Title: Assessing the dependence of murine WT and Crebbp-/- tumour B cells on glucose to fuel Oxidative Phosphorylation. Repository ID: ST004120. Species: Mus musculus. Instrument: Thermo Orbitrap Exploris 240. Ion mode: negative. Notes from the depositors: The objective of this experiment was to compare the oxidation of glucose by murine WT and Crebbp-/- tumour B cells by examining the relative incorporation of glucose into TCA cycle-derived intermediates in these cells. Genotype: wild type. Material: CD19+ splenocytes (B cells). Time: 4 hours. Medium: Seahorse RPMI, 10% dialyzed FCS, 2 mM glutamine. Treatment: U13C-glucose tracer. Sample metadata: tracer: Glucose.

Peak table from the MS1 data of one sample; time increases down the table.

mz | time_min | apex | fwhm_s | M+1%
166.957 | 8.90 | 3.5e4 | 28 | -
239.034 | 8.92 | 2.7e5 | 14 | -
134.047 | 8.92 | 5.9e4 | 35 | -
199.056 | 8.92 | 4.4e4 | 15 | -
234.932 | 8.92 | 3.9e4 | 24 | -
272.883 | 8.93 | 6.1e5 | 6 | -
195.906 | 8.93 | 4.3e5 | 14 | 10
90.971 | 8.93 | 2.5e5 | 39 | -
192.911 | 8.93 | 1.6e5 | 7 | -
273.883 | 8.93 | 1.1e5 | 5 | -
118.051 | 8.93 | 5.3e4 | 32 | -
196.905 | 8.93 | 4.3e4 | 7 | -
140.012 | 8.95 | 1.3e5 | 4 | -
103.004 | 8.95 | 7.0e4 | 16 | -
469.986 | 8.95 | 6.2e4 | 7 | -
448.004 | 8.96 | 2.2e5 | 8 | 12
637.110 | 8.96 | 8.0e4 | 8 | -
659.093 | 8.96 | 6.1e4 | 7 | -
453.021 | 8.96 | 6.1e4 | 8 | -
431.039 | 8.98 | 3.9e5 | 15 | 17
430.035 | 8.98 | 4.6e4 | 16 | -
101.024 | 8.99 | 5.9e5 | 9 | 6
179.056 | 8.99 | 5.8e5 | 7 | 7
589.023 | 8.99 | 8.0e4 | 7 | -
185.076 | 8.99 | 5.8e4 | 8 | -
239.971 | 8.99 | 5.0e4 | 7 | -
611.005 | 8.99 | 3.8e4 | 5 | -
257.982 | 8.99 | 3.7e4 | 7 | -
94.993 | 8.99 | 3.6e4 | 156 | -
226.007 | 8.99 | 3.6e4 | 124 | -
301.934 | 8.99 | 3.4e4 | 7 | -
584.169 | 8.99 | 3.3e4 | 5 | -
201.986 | 9.01 | 1.6e5 | 7 | -
235.962 | 9.01 | 8.8e4 | 7 | -
373.081 | 9.01 | 7.3e4 | 7 | -
351.037 | 9.01 | 6.7e4 | 7 | -
267.958 | 9.01 | 6.7e4 | 7 | -
283.031 | 9.01 | 6.1e4 | 18 | -
536.083 | 9.01 | 5.5e4 | 6 | -
402.972 | 9.01 | 5.2e4 | 4 | -
562.187 | 9.01 | 3.7e4 | 6 | -
429.077 | 9.01 | 3.4e4 | 6 | -
78.959 | 9.02 | 7.0e5 | 5 | -
329.055 | 9.02 | 1.8e5 | 7 | -
361.007 | 9.02 | 1.0e5 | 7 | -
253.050 | 9.02 | 9.9e4 | 7 | -
179.992 | 9.02 | 6.4e4 | 7 | -
180.004 | 9.02 | 6.1e4 | 7 | -
399.940 | 9.02 | 5.5e4 | 7 | -
346.977 | 9.02 | 5.4e4 | 6 | -
347.040 | 9.02 | 4.9e4 | 9 | -
444.032 | 9.04 | 4.1e5 | 5 | -
161.994 | 9.04 | 2.0e5 | 7 | -
514.101 | 9.04 | 1.9e5 | 6 | 11
466.014 | 9.04 | 1.5e5 | 6 | -
492.119 | 9.04 | 1.4e5 | 6 | -
373.944 | 9.04 | 1.4e5 | 6 | -
585.051 | 9.04 | 1.2e5 | 5 | -
355.933 | 9.04 | 1.1e5 | 4 | -
320.075 | 9.04 | 9.4e4 | 5 | -
655.120 | 9.04 | 8.7e4 | 5 | -
324.995 | 9.04 | 8.6e4 | 6 | -
633.138 | 9.04 | 8.0e4 | 4 | -
563.069 | 9.04 | 7.1e4 | 5 | -
459.997 | 9.04 | 6.7e4 | 5 | -
607.033 | 9.04 | 6.7e4 | 4 | -
380.990 | 9.04 | 6.5e4 | 5 | -
177.040 | 9.04 | 6.4e4 | 8 | -
340.960 | 9.04 | 6.0e4 | 5 | -
503.999 | 9.04 | 5.8e4 | 13 | -
321.963 | 9.04 | 5.5e4 | 7 | -
133.014 | 9.04 | 4.5e4 | 21 | -
481.979 | 9.04 | 4.4e4 | 6 | -
708.061 | 9.04 | 4.3e4 | 4 | -
487.996 | 9.04 | 3.7e4 | 4 | -
444.971 | 9.04 | 3.6e4 | 4 | -
218.989 | 9.04 | 3.5e4 | 4 | -
340.998 | 9.06 | 2.6e5 | 5 | -
391.954 | 9.06 | 1.5e5 | 6 | 21
313.977 | 9.06 | 1.4e5 | 6 | -
422.050 | 9.06 | 1.2e5 | 5 | -
318.978 | 9.06 | 1.1e5 | 6 | -
350.860 | 9.06 | 9.8e4 | 7 | -
195.969 | 9.06 | 9.2e4 | 7 | -
239.937 | 9.06 | 8.5e4 | 5 | -
296.966 | 9.06 | 7.7e4 | 5 | -
281.953 | 9.06 | 6.8e4 | 6 | -
464.006 | 9.06 | 5.6e4 | 4 | -
318.987 | 9.06 | 5.1e4 | 5 | -
263.942 | 9.06 | 4.8e4 | 6 | -
567.041 | 9.06 | 4.0e4 | 6 | -
466.002 | 9.06 | 3.6e4 | 13 | -
163.025 | 9.06 | 3.3e4 | 36 | -
91.022 | 9.07 | 4.7e5 | 44 | -
400.990 | 9.07 | 2.4e5 | 4 | -
379.008 | 9.07 | 1.0e5 | 4 | -
471.058 | 9.07 | 6.8e4 | 5 | -
193.026 | 9.07 | 4.1e4 | 7 | -
241.960 | 9.07 | 3.9e4 | 5 | -
160.025 | 9.07 | 3.8e4 | 7 | -
